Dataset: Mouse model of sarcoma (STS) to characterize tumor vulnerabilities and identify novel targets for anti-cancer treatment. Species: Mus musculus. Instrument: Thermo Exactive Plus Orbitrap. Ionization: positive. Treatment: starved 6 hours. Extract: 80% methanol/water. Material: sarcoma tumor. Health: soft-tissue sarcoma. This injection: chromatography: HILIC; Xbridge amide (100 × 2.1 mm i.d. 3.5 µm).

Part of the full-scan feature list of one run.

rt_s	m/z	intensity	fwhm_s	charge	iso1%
460	166.086	1.2e6	6	-	-
460	521.069	9.0e5	6	-	-
460	179.049	8.6e5	6	-	-
460	146.081	7.5e5	5	-	-
461	656.138	3.5e6	5	1	24
461	132.064	1.3e6	10	-	-
461	97.028	1.2e6	7	-	-
461	371.036	1.2e6	6	1	11
462	349.054	1.1e8	6	1	11
462	137.046	7.3e7	6	1	6
462	697.101	2.0e7	5	1	23
462	262.129	2.3e6	5	-	-
462	233.067	1.6e6	6	-	-
462	138.043	9.7e5	5	-	-
462	213.016	7.0e5	7	-	-
462	176.128	4.9e5	5	-	-
463	480.124	3.0e7	5	1	15
463	132.083	7.4e6	7	-	-
463	134.045	1.8e6	6	-	-
463	249.156	8.2e5	5	-	-
464	90.055	3.5e7	6	1	3
464	611.193	9.5e6	5	1	20
464	742.263	2.5e6	6	1	23
464	87.055	4.8e5	8	-	-
465	132.077	2.1e9	6	1	4
465	263.146	1.4e8	6	1	8
465	133.074	2.2e7	6	1	4
465	264.143	2.4e6	6	-	-
465	492.193	1.8e6	6	1	14
465	852.308	8.3e5	5	-	-
465	72.055	8.1e5	7	-	-
465	115.050	7.0e5	7	-	-
466	133.080	9.4e7	7	1	1
466	133.074	2.2e7	8	1	4
466	525.286	2.1e7	6	1	19
466	114.066	1.5e7	9	1	5
466	394.216	4.9e6	6	1	12
466	754.332	1.9e6	5	-	-
466	623.262	1.5e6	6	1	10
466	656.355	1.4e6	5	-	-
